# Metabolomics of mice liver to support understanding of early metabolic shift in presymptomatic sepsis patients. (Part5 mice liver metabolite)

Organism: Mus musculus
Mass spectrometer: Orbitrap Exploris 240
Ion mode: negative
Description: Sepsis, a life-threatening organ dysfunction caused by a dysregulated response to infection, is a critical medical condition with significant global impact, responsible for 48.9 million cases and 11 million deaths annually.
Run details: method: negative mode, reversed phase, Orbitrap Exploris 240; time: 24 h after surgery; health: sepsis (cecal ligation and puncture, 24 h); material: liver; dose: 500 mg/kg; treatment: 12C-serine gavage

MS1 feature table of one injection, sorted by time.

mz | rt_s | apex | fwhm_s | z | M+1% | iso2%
158.939 | 697 | 4.1e4 | 31 | - | - | -
271.874 | 697 | 3.9e4 | 108 | - | - | -
468.816 | 697 | 3.9e4 | 14 | - | - | -
657.717 | 697 | 3.9e4 | 11 | - | - | -
256.867 | 697 | 3.1e4 | 9 | - | - | -
433.872 | 697 | 3.0e4 | 7 | - | - | -
237.959 | 697 | 3.0e4 | 3 | - | - | -
117.000 | 697 | 2.9e4 | 7 | - | - | -
102.942 | 697 | 2.8e4 | 7 | - | - | -
192.890 | 697 | 2.8e4 | 11 | - | - | -
87.925 | 698 | 5.4e4 | 73 | - | - | -
308.864 | 698 | 4.9e4 | 32 | - | - | -
156.895 | 698 | 3.9e4 | 36 | - | - | -
536.211 | 698 | 2.8e4 | 10 | - | - | -
266.896 | 698 | 4.0e4 | 10 | - | - | -
454.135 | 698 | 3.5e4 | 13 | - | - | -
186.934 | 698 | 3.4e4 | 36 | - | - | -
464.803 | 698 | 3.3e4 | 6 | - | - | -
147.942 | 699 | 3.8e4 | 9 | - | - | -
348.839 | 699 | 3.8e4 | 26 | - | - | -
481.793 | 699 | 3.5e4 | 5 | - | - | -
579.815 | 699 | 3.3e4 | 11 | - | - | -
256.921 | 699 | 3.0e4 | 15 | - | - | -
206.979 | 699 | 2.9e4 | 20 | - | - | -
597.790 | 699 | 2.9e4 | 14 | - | - | -
219.951 | 700 | 1.3e5 | 5 | - | - | -
339.233 | 700 | 4.1e4 | 7 | - | - | -
297.925 | 700 | 3.8e4 | 44 | - | - | -
224.908 | 700 | 3.8e4 | 19 | - | - | -
130.984 | 700 | 3.4e4 | 20 | - | - | -
482.811 | 700 | 2.9e4 | 8 | - | - | -
261.881 | 700 | 3.2e4 | 7 | - | - | -
181.907 | 700 | 2.8e4 | 8 | - | - | -
526.811 | 701 | 3.7e4 | 7 | - | - | -
154.974 | 701 | 3.5e4 | 7 | - | - | -
522.776 | 701 | 3.4e4 | 12 | - | - | -
262.858 | 701 | 3.3e4 | 11 | - | - | -
186.853 | 701 | 2.8e4 | 6 | - | - | -
369.878 | 701 | 2.8e4 | 6 | - | - | -
208.977 | 702 | 3.3e4 | 5 | - | - | -
535.808 | 702 | 3.8e4 | 11 | - | - | -
212.921 | 703 | 5.7e4 | 96 | - | - | -
121.923 | 703 | 5.5e4 | 99 | - | - | -
654.721 | 703 | 3.7e4 | 7 | - | - | -
455.787 | 703 | 3.4e4 | 27 | - | - | -
778.712 | 703 | 3.3e4 | 5 | - | - | -
367.877 | 703 | 3.2e4 | 5 | - | - | -
191.936 | 703 | 3.1e4 | 6 | - | - | -
302.874 | 704 | 3.7e4 | 11 | - | - | -
611.717 | 704 | 3.6e4 | 9 | - | - | -
598.779 | 704 | 3.2e4 | 6 | - | - | -
464.164 | 704 | 3.0e4 | 15 | - | - | -
102.934 | 705 | 9.6e4 | 18 | - | - | -
493.820 | 705 | 3.3e4 | 12 | - | - | -
220.945 | 705 | 3.3e4 | 12 | - | - | -
680.058 | 706 | 9.8e4 | 5 | 1 | 61 | 49
200.859 | 706 | 8.1e4 | 14 | - | - | -
670.029 | 706 | 5.9e4 | 4 | - | - | -
672.026 | 706 | 4.1e4 | 4 | - | - | -
594.838 | 706 | 3.7e4 | 23 | - | - | -
553.876 | 706 | 3.4e4 | 20 | - | - | -
173.876 | 706 | 3.2e4 | 14 | - | - | -
165.894 | 706 | 3.1e4 | 14 | - | - | -
556.719 | 706 | 3.1e4 | 6 | - | - | -
187.098 | 706 | 2.9e4 | 5 | - | - | -
671.030 | 706 | 4.3e4 | 3 | - | - | -
178.904 | 706 | 4.2e4 | 53 | - | - | -
318.798 | 706 | 4.2e4 | 68 | - | - | -
219.846 | 707 | 5.9e4 | 23 | - | - | -
154.974 | 707 | 3.4e4 | 8 | - | - | -
786.675 | 707 | 3.1e4 | 7 | - | - | -
544.819 | 707 | 3.1e4 | 14 | - | - | -
116.907 | 707 | 3.0e4 | 5 | - | - | -
582.881 | 708 | 3.9e4 | 28 | - | - | -
287.938 | 708 | 2.9e4 | 7 | - | - | -
458.862 | 708 | 5.3e4 | 41 | - | - | -
321.872 | 708 | 3.7e4 | 7 | - | - | -
348.839 | 708 | 3.4e4 | 5 | - | - | -
260.902 | 708 | 3.2e4 | 11 | - | - | -
488.779 | 708 | 2.8e4 | 7 | - | - | -
256.867 | 709 | 4.0e4 | 4 | - | - | -
617.767 | 709 | 3.6e4 | 9 | - | - | -
233.890 | 709 | 3.6e4 | 47 | - | - | -
398.887 | 709 | 3.2e4 | 6 | - | - | -
193.997 | 709 | 3.0e4 | 9 | - | - | -
177.952 | 709 | 2.9e4 | 10 | - | - | -
211.925 | 709 | 2.9e4 | 5 | - | - | -
464.803 | 710 | 4.8e4 | 16 | - | - | -
198.932 | 710 | 4.5e4 | 164 | - | - | -
394.818 | 710 | 3.3e4 | 6 | - | - | -
611.719 | 710 | 3.2e4 | 3 | - | - | -
437.814 | 710 | 4.0e4 | 20 | - | - | -
319.890 | 710 | 3.5e4 | 13 | - | - | -
417.848 | 710 | 3.3e4 | 22 | - | - | -
414.851 | 710 | 3.2e4 | 20 | - | - | -
679.705 | 710 | 3.2e4 | 15 | - | - | -
181.908 | 710 | 3.2e4 | 16 | - | - | -
195.855 | 710 | 2.9e4 | 11 | - | - | -
266.896 | 711 | 3.7e4 | 53 | - | - | -
117.000 | 711 | 3.3e4 | 20 | - | - | -
148.939 | 711 | 3.1e4 | 6 | - | - | -
597.790 | 711 | 2.9e4 | 3 | - | - | -
223.902 | 712 | 1.4e5 | 27 | - | - | -
159.887 | 712 | 4.1e4 | 45 | - | - | -
525.771 | 712 | 3.2e4 | 6 | - | - | -
526.810 | 712 | 3.0e4 | 9 | - | - | -
573.789 | 712 | 5.5e4 | 76 | - | - | -
372.901 | 712 | 3.9e4 | 21 | - | - | -
285.853 | 712 | 3.7e4 | 41 | - | - | -
320.834 | 712 | 3.4e4 | 7 | - | - | -
468.816 | 712 | 3.2e4 | 11 | - | - | -
191.946 | 712 | 3.1e4 | 7 | - | - | -
264.889 | 712 | 2.9e4 | 5 | - | - | -
189.940 | 712 | 2.8e4 | 13 | - | - | -
204.974 | 713 | 3.3e4 | 24 | - | - | -
187.889 | 713 | 4.9e4 | 28 | - | - | -
672.780 | 713 | 3.9e4 | 6 | - | - | -
202.929 | 713 | 3.4e4 | 34 | - | - | -
147.939 | 714 | 3.5e4 | 68 | - | - | -
318.872 | 714 | 3.1e4 | 8 | - | - | -
257.920 | 715 | 3.7e4 | 14 | - | - | -
330.899 | 715 | 3.4e4 | 4 | - | - | -
84.991 | 715 | 3.2e4 | 5 | - | - | -
244.884 | 715 | 4.6e4 | 14 | - | - | -
174.926 | 715 | 4.4e4 | 7 | - | - | -
218.868 | 715 | 3.5e4 | 16 | - | - | -
102.934 | 716 | 8.2e4 | 14 | - | - | -
327.831 | 716 | 4.7e4 | 88 | - | - | -
527.808 | 716 | 3.8e4 | 20 | - | - | -
256.868 | 716 | 3.7e4 | 28 | - | - | -
616.768 | 716 | 2.9e4 | 5 | - | - | -
384.874 | 717 | 4.7e4 | 51 | - | - | -
294.880 | 717 | 4.4e4 | 47 | - | - | -
228.897 | 717 | 4.0e4 | 10 | - | - | -
355.850 | 717 | 3.8e4 | 7 | - | - | -
199.887 | 717 | 3.6e4 | 31 | - | - | -
147.942 | 717 | 3.5e4 | 12 | - | - | -
123.911 | 717 | 3.2e4 | 6 | - | - | -
186.934 | 717 | 3.1e4 | 12 | - | - | -
344.864 | 718 | 4.8e4 | 22 | - | - | -
276.896 | 718 | 3.7e4 | 18 | - | - | -
260.902 | 718 | 3.6e4 | 6 | - | - | -
494.816 | 718 | 3.3e4 | 7 | - | - | -
131.944 | 719 | 3.8e4 | 25 | - | - | -
617.768 | 719 | 3.6e4 | 9 | - | - | -
744.784 | 719 | 3.6e4 | 10 | - | - | -
591.763 | 719 | 3.3e4 | 7 | - | - | -
236.879 | 719 | 3.2e4 | 5 | - | - | -
324.908 | 719 | 3.8e4 | 22 | - | - | -
550.800 | 719 | 3.7e4 | 28 | - | - | -
218.952 | 719 | 3.6e4 | 10 | - | - | -
203.074 | 719 | 3.6e4 | 7 | - | - | -
538.801 | 719 | 3.3e4 | 13 | - | - | -
187.947 | 719 | 2.8e4 | 12 | - | - | -
265.148 | 720 | 4.5e4 | 135 | - | - | -
156.895 | 720 | 3.3e4 | 20 | - | - | -
217.859 | 720 | 2.8e4 | 4 | - | - | -
126.874 | 721 | 5.8e4 | 9 | - | - | -
325.907 | 721 | 3.7e4 | 35 | - | - | -
262.858 | 721 | 3.7e4 | 11 | - | - | -
426.829 | 721 | 3.6e4 | 12 | - | - | -
314.848 | 721 | 3.4e4 | 8 | - | - | -
114.949 | 721 | 3.0e4 | 7 | - | - | -
217.872 | 721 | 2.8e4 | 22 | - | - | -
289.895 | 721 | 4.5e4 | 112 | - | - | -
246.908 | 721 | 3.5e4 | 5 | - | - | -
214.926 | 721 | 3.1e4 | 9 | - | - | -
191.946 | 721 | 2.8e4 | 8 | - | - | -
290.890 | 722 | 3.2e4 | 20 | - | - | -
517.779 | 722 | 2.9e4 | 8 | - | - | -
162.934 | 723 | 4.8e4 | 47 | - | - | -
212.921 | 723 | 4.5e4 | 4 | - | - | -
519.778 | 723 | 4.2e4 | 56 | - | - | -
340.203 | 723 | 3.7e4 | 21 | - | - | -
356.129 | 723 | 3.5e4 | 5 | - | - | -
86.947 | 723 | 3.1e4 | 8 | - | - | -
168.836 | 723 | 2.8e4 | 5 | - | - | -
250.884 | 723 | 4.2e4 | 26 | - | - | -
141.936 | 723 | 3.4e4 | 19 | - | - | -
214.880 | 723 | 3.2e4 | 11 | - | - | -
522.776 | 723 | 3.1e4 | 14 | - | - | -
342.825 | 723 | 3.1e4 | 20 | - | - | -
309.174 | 723 | 3.0e4 | 8 | - | - | -
482.811 | 723 | 2.8e4 | 11 | - | - | -
166.994 | 724 | 5.1e4 | 55 | - | - | -
157.863 | 725 | 3.7e4 | 7 | - | - | -
154.974 | 725 | 3.6e4 | 15 | - | - | -
142.929 | 725 | 3.1e4 | 9 | - | - | -
308.864 | 725 | 3.7e4 | 9 | - | - | -
238.858 | 726 | 3.9e4 | 16 | - | - | -
541.823 | 726 | 3.7e4 | 8 | - | - | -
221.842 | 726 | 3.1e4 | 32 | - | - | -
306.859 | 726 | 3.0e4 | 7 | - | - | -
624.707 | 727 | 3.9e4 | 16 | - | - | -
672.781 | 727 | 3.8e4 | 16 | - | - | -
178.961 | 727 | 3.5e4 | 11 | - | - | -
556.720 | 727 | 3.3e4 | 20 | - | - | -
189.940 | 727 | 3.0e4 | 7 | - | - | -
145.924 | 727 | 4.7e4 | 10 | - | - | -
463.890 | 727 | 4.0e4 | 20 | - | - | -
251.915 | 727 | 3.8e4 | 66 | - | - | -
319.890 | 727 | 3.0e4 | 9 | - | - | -
274.960 | 728 | 4.0e4 | 28 | - | - | -
181.907 | 728 | 3.9e4 | 15 | - | - | -
526.810 | 728 | 3.7e4 | 9 | - | - | -
748.722 | 728 | 3.4e4 | 4 | - | - | -
116.907 | 728 | 3.2e4 | 5 | - | - | -
367.877 | 728 | 3.2e4 | 5 | - | - | -
598.855 | 729 | 4.8e4 | 46 | - | - | -
365.884 | 729 | 4.2e4 | 24 | - | - | -
418.846 | 729 | 3.7e4 | 20 | - | - | -
287.939 | 729 | 3.2e4 | 6 | - | - | -
251.938 | 729 | 4.4e4 | 74 | - | - | -
591.762 | 730 | 3.2e4 | 8 | - | - | -
343.893 | 730 | 2.9e4 | 13 | - | - | -
538.801 | 731 | 3.2e4 | 15 | - | - | -
256.921 | 731 | 2.9e4 | 11 | - | - | -
193.997 | 731 | 3.4e4 | 11 | - | - | -
223.901 | 732 | 1.4e5 | 15 | - | - | -
184.890 | 732 | 4.9e4 | 123 | - | - | -
355.850 | 732 | 4.0e4 | 8 | - | - | -
350.858 | 732 | 3.7e4 | 14 | - | - | -
398.887 | 732 | 3.6e4 | 18 | - | - | -
293.179 | 732 | 3.6e4 | 8 | - | - | -
617.767 | 732 | 3.5e4 | 17 | - | - | -
257.920 | 732 | 3.4e4 | 18 | - | - | -
390.873 | 733 | 4.2e4 | 18 | - | - | -
219.951 | 733 | 1.4e5 | 39 | - | - | -
278.890 | 733 | 4.4e4 | 25 | - | - | -
186.853 | 733 | 4.2e4 | 15 | - | - | -
206.855 | 733 | 4.1e4 | 19 | - | - | -
292.883 | 733 | 3.7e4 | 36 | - | - | -
790.695 | 733 | 3.1e4 | 6 | - | - | -
512.794 | 733 | 2.8e4 | 7 | - | - | -
480.793 | 733 | 2.8e4 | 10 | - | - | -
404.954 | 733 | 2.8e4 | 5 | - | - | -
102.934 | 734 | 8.3e4 | 9 | - | - | -
218.952 | 734 | 3.7e4 | 7 | - | - | -
367.877 | 734 | 3.5e4 | 4 | - | - | -
204.974 | 734 | 3.2e4 | 7 | - | - | -
248.922 | 734 | 3.2e4 | 46 | - | - | -
186.888 | 734 | 2.8e4 | 6 | - | - | -
216.870 | 734 | 4.2e4 | 124 | - | - | -
147.935 | 734 | 3.5e4 | 24 | - | - | -
778.712 | 734 | 3.2e4 | 6 | - | - | -
261.881 | 734 | 2.9e4 | 6 | - | - | -
204.018 | 735 | 4.5e4 | 166 | - | - | -
557.814 | 735 | 3.6e4 | 13 | - | - | -
228.897 | 735 | 3.3e4 | 11 | - | - | -
518.831 | 736 | 4.1e4 | 30 | - | - | -
468.816 | 736 | 3.8e4 | 7 | - | - | -
131.935 | 736 | 3.3e4 | 5 | - | - | -
246.908 | 736 | 3.2e4 | 5 | - | - | -
244.884 | 736 | 3.2e4 | 9 | - | - | -
384.874 | 737 | 4.4e4 | 28 | - | - | -
330.899 | 737 | 4.0e4 | 34 | - | - | -
171.947 | 737 | 3.4e4 | 37 | - | - | -
582.881 | 737 | 4.1e4 | 4 | - | - | -
117.000 | 738 | 3.2e4 | 14 | - | - | -
325.907 | 738 | 3.0e4 | 5 | - | - | -
669.749 | 738 | 3.7e4 | 8 | - | - | -
454.135 | 738 | 2.8e4 | 5 | - | - | -
579.813 | 739 | 3.5e4 | 31 | - | - | -
556.720 | 739 | 3.5e4 | 28 | - | - | -
417.849 | 739 | 3.4e4 | 16 | - | - | -
318.798 | 739 | 3.4e4 | 12 | - | - | -
165.894 | 739 | 3.1e4 | 14 | - | - | -
206.966 | 739 | 3.1e4 | 11 | - | - | -
738.767 | 740 | 5.9e4 | 75 | - | - | -
128.871 | 740 | 3.8e4 | 24 | - | - | -
517.779 | 740 | 3.8e4 | 9 | - | - | -
330.827 | 740 | 3.3e4 | 10 | - | - | -
179.903 | 740 | 3.2e4 | 5 | - | - | -
597.791 | 740 | 3.2e4 | 10 | - | - | -
177.952 | 740 | 2.9e4 | 7 | - | - | -
119.033 | 740 | 2.8e4 | 10 | - | - | -
544.819 | 740 | 3.4e4 | 25 | - | - | -
778.710 | 740 | 3.3e4 | 4 | - | - | -
493.819 | 740 | 3.2e4 | 6 | - | - | -
154.974 | 740 | 3.1e4 | 5 | - | - | -
530.792 | 740 | 3.0e4 | 7 | - | - | -
219.951 | 741 | 1.3e5 | 6 | - | - | -
679.706 | 741 | 3.3e4 | 11 | - | - | -
437.814 | 741 | 2.9e4 | 12 | - | - | -
624.754 | 742 | 4.2e4 | 5 | - | - | -
176.949 | 742 | 3.1e4 | 13 | - | - | -
594.838 | 742 | 3.1e4 | 15 | - | - | -
657.717 | 743 | 3.9e4 | 49 | - | - | -
156.895 | 743 | 3.8e4 | 34 | - | - | -
102.933 | 744 | 6.3e4 | 5 | - | - | -
182.902 | 744 | 4.5e4 | 68 | - | - | -
342.854 | 744 | 3.5e4 | 34 | - | - | -
321.872 | 744 | 3.1e4 | 31 | - | - | -
744.784 | 744 | 2.8e4 | 12 | - | - | -
466.834 | 744 | 2.8e4 | 7 | - | - | -
522.776 | 744 | 4.0e4 | 23 | - | - | -
146.884 | 744 | 3.3e4 | 15 | - | - | -
516.823 | 744 | 3.1e4 | 6 | - | - | -
223.901 | 745 | 1.2e5 | 12 | - | - | -
582.881 | 745 | 3.5e4 | 25 | - | - | -
131.944 | 745 | 3.4e4 | 9 | - | - | -
259.872 | 745 | 3.2e4 | 9 | - | - | -
98.939 | 746 | 1.1e5 | 5 | - | - | -
200.859 | 746 | 9.3e4 | 4 | - | - | -
235.827 | 746 | 4.0e4 | 5 | - | - | -
276.896 | 746 | 3.0e4 | 10 | - | - | -
219.951 | 746 | 1.3e5 | 6 | - | - | -
474.193 | 746 | 7.3e4 | 8 | - | - | -
304.915 | 746 | 6.0e4 | 7 | - | - | -
464.803 | 746 | 3.9e4 | 30 | - | - | -
454.135 | 746 | 3.8e4 | 14 | - | - | -
114.949 | 746 | 3.5e4 | 17 | - | - | -
525.773 | 746 | 3.5e4 | 6 | - | - | -
464.163 | 747 | 6.3e4 | 8 | - | - | -
157.863 | 747 | 3.8e4 | 12 | - | - | -
186.113 | 747 | 3.6e4 | 11 | - | - | -
407.879 | 747 | 3.2e4 | 9 | - | - | -
342.825 | 747 | 3.2e4 | 7 | - | - | -
102.934 | 748 | 7.8e4 | 5 | - | - | -
246.908 | 748 | 3.5e4 | 13 | - | - | -
195.855 | 748 | 3.2e4 | 7 | - | - | -
672.780 | 748 | 4.0e4 | 21 | - | - | -
778.710 | 748 | 3.4e4 | 4 | - | - | -
228.897 | 748 | 3.4e4 | 9 | - | - | -
217.859 | 748 | 2.9e4 | 5 | - | - | -
474.781 | 749 | 4.8e4 | 60 | - | - | -
462.878 | 750 | 6.5e4 | 9 | - | - | -
191.946 | 750 | 3.7e4 | 31 | - | - | -
463.890 | 750 | 3.6e4 | 16 | - | - | -
624.755 | 750 | 3.4e4 | 6 | - | - | -
290.890 | 750 | 3.3e4 | 22 | - | - | -
100.953 | 750 | 3.1e4 | 5 | - | - | -
500.785 | 750 | 3.0e4 | 9 | - | - | -
209.928 | 750 | 2.9e4 | 20 | - | - | -
319.890 | 750 | 2.8e4 | 8 | - | - | -
219.951 | 752 | 1.2e5 | 7 | - | - | -
238.858 | 752 | 3.7e4 | 15 | - | - | -
535.808 | 752 | 3.6e4 | 8 | - | - | -
544.819 | 752 | 3.5e4 | 21 | - | - | -
468.816 | 752 | 3.4e4 | 10 | - | - | -
541.824 | 752 | 3.1e4 | 6 | - | - | -
102.933 | 752 | 7.5e4 | 7 | - | - | -
155.897 | 752 | 3.9e4 | 54 | - | - | -
178.961 | 752 | 3.8e4 | 11 | - | - | -
306.908 | 752 | 3.0e4 | 8 | - | - | -
306.924 | 752 | 3.0e4 | 13 | - | - | -
651.731 | 752 | 2.8e4 | 7 | - | - | -
766.695 | 753 | 3.5e4 | 8 | - | - | -
754.740 | 754 | 5.0e4 | 22 | - | - | -
355.849 | 754 | 3.3e4 | 13 | - | - | -
318.798 | 754 | 4.7e4 | 23 | - | - | -
154.974 | 754 | 3.5e4 | 5 | - | - | -
394.818 | 754 | 3.1e4 | 10 | - | - | -
597.789 | 754 | 3.0e4 | 3 | - | - | -
455.787 | 755 | 3.6e4 | 24 | - | - | -
748.725 | 755 | 3.1e4 | 5 | - | - | -
679.705 | 755 | 3.0e4 | 7 | - | - | -
624.755 | 756 | 4.6e4 | 11 | - | - | -
539.860 | 756 | 3.1e4 | 12 | - | - | -
178.904 | 756 | 3.1e4 | 11 | - | - | -
200.859 | 756 | 1.5e5 | 6 | - | - | -
86.947 | 756 | 6.3e4 | 5 | - | - | -
201.867 | 756 | 5.3e4 | 6 | - | - | -
235.827 | 756 | 5.1e4 | 5 | - | - | -
131.944 | 756 | 5.1e4 | 7 | - | - | -
174.926 | 756 | 4.8e4 | 14 | - | - | -
342.825 | 756 | 4.3e4 | 15 | - | - | -
290.890 | 756 | 4.3e4 | 3 | - | - | -
142.929 | 756 | 3.7e4 | 15 | - | - | -
171.947 | 756 | 3.5e4 | 6 | - | - | -
417.849 | 756 | 3.3e4 | 7 | - | - | -
482.811 | 756 | 3.2e4 | 11 | - | - | -
624.707 | 757 | 4.4e4 | 10 | - | - | -
187.873 | 757 | 3.9e4 | 7 | - | - | -
244.884 | 757 | 3.8e4 | 13 | - | - | -
367.877 | 757 | 3.7e4 | 24 | - | - | -
130.940 | 757 | 3.6e4 | 18 | - | - | -
181.907 | 757 | 3.6e4 | 28 | - | - | -
141.936 | 757 | 3.5e4 | 20 | - | - | -
561.865 | 757 | 3.1e4 | 4 | - | - | -
127.867 | 757 | 2.9e4 | 5 | - | - | -
407.879 | 757 | 2.9e4 | 10 | - | - | -
219.951 | 758 | 1.2e5 | 9 | - | - | -
162.934 | 758 | 3.8e4 | 14 | - | - | -
493.819 | 758 | 3.5e4 | 11 | - | - | -
223.901 | 758 | 1.4e5 | 12 | - | - | -
176.949 | 758 | 4.5e4 | 5 | - | - | -
654.721 | 758 | 3.9e4 | 24 | - | - | -
426.829 | 758 | 3.7e4 | 40 | - | - | -
464.164 | 758 | 3.3e4 | 5 | - | - | -
102.934 | 759 | 9.0e4 | 11 | - | - | -
257.920 | 759 | 4.0e4 | 12 | - | - | -
350.858 | 759 | 3.8e4 | 28 | - | - | -
285.853 | 759 | 3.6e4 | 14 | - | - | -
324.846 | 759 | 3.6e4 | 11 | - | - | -
260.902 | 759 | 3.0e4 | 6 | - | - | -
177.962 | 759 | 3.0e4 | 7 | - | - | -
357.922 | 760 | 4.4e4 | 89 | - | - | -
579.815 | 760 | 3.9e4 | 5 | - | - | -
483.792 | 760 | 2.9e4 | 5 | - | - | -
